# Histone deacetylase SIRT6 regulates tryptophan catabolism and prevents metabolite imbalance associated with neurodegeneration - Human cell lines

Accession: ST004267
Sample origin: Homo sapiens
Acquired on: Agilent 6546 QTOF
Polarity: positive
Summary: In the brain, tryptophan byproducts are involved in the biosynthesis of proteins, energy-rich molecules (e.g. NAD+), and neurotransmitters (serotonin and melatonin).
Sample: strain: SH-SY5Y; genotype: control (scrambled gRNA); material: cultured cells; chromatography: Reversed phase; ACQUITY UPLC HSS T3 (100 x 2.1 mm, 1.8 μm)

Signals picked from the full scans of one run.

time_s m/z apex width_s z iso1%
417 672.028 2.3e4 8 3 112
417 241.104 1.8e4 9 - -
418 421.174 9.1e4 6 - -
418 364.702 8.4e4 6 2 40
418 728.393 6.0e4 5 1 40
418 757.657 5.7e4 8 - -
418 757.795 3.4e4 6 - -
418 757.516 3.3e4 9 - -
418 883.597 3.0e4 8 3 97
418 868.746 2.9e4 13 - -
418 868.460 2.4e4 10 - -
418 883.431 2.2e4 6 3 126
418 757.370 2.1e4 8 - -
418 758.086 1.8e4 5 - -
418 757.943 1.8e4 6 - -
418 716.366 1.6e4 9 - -
419 180.102 9.9e4 5 - -
419 835.089 3.4e4 8 - -
419 868.601 2.9e4 14 - -
419 757.907 2.7e4 6 - -
419 758.032 2.4e4 6 - -
419 715.934 2.4e4 9 - -
419 716.077 2.3e4 9 - -
419 834.918 2.3e4 16 2 108
419 758.158 1.9e4 6 - -
419 716.222 1.7e4 9 - -
420 158.154 1.0e5 5 - -
420 758.970 3.9e4 5 - -
420 868.888 3.3e4 14 - -
420 848.421 1.9e4 13 - -
422 327.201 7.5e4 5 - -
422 869.031 5.4e4 11 - -
422 913.185 4.7e4 9 1 40
422 365.156 3.9e4 4 - -
422 913.042 3.7e4 10 1 74
422 358.196 3.7e4 6 - -
422 759.168 3.6e4 8 - -
422 912.898 2.7e4 10 - -
422 288.191 2.7e4 5 - -
422 759.369 2.6e4 5 - -
422 948.460 2.2e4 5 - -
422 948.710 2.0e4 5 - -
422 156.042 1.9e4 14 - -
422 340.464 1.7e4 6 - -
422 243.120 1.7e4 5 - -
423 869.174 9.9e4 9 - -
423 222.079 6.4e4 5 - -
423 317.110 5.4e4 5 - -
423 913.472 5.1e4 10 - -
423 913.329 4.8e4 10 1 31
423 244.061 4.4e4 5 - -
423 913.759 4.3e4 10 - -
423 913.902 3.4e4 9 - -
423 760.780 2.4e4 6 - -
423 372.594 2.1e4 5 - -
424 175.034 9.8e4 8 - -
424 366.163 8.6e4 5 - -
424 761.032 6.8e4 6 1 48
424 874.180 6.6e4 13 1 27
424 874.322 6.0e4 11 1 25
424 913.615 5.6e4 9 - -
424 171.099 5.5e4 9 - -
424 760.905 4.5e4 8 - -
424 690.976 2.5e4 8 - -
424 753.805 1.9e4 10 - -
424 153.052 1.9e4 8 - -
424 326.207 1.7e4 13 - -
425 761.282 1.2e5 8 2 63
425 761.533 1.2e5 8 - -
425 761.407 1.2e5 8 2 49
425 761.157 1.0e5 8 2 95
425 479.093 7.7e4 5 - -
425 254.102 7.3e4 5 - -
425 874.464 6.0e4 11 1 22
425 874.607 5.1e4 11 - -
425 874.749 4.9e4 11 1 24
425 344.181 4.7e4 8 1 24
425 195.062 3.8e4 5 - -
425 289.139 3.2e4 5 - -
425 874.892 3.2e4 11 - -
425 311.120 3.1e4 5 - -
425 875.035 2.5e4 11 - -
425 879.104 2.2e4 8 2 57
425 753.662 2.0e4 9 - -
427 247.143 1.3e5 5 - -
427 185.078 4.0e4 6 - -
427 192.174 2.4e4 5 - -
427 247.110 2.2e4 5 - -
427 872.891 1.9e4 13 - -
427 873.037 1.8e4 14 - -
428 172.096 6.5e4 5 - -
428 187.096 5.4e4 8 - -
428 237.089 3.7e4 5 - -
428 292.128 3.1e4 4 - -
428 246.405 2.6e4 5 - -
429 258.112 7.7e4 5 - -
429 873.756 7.7e4 9 - -
429 873.896 6.5e4 13 - -
429 874.038 6.5e4 14 - -
429 363.161 6.4e4 6 - -
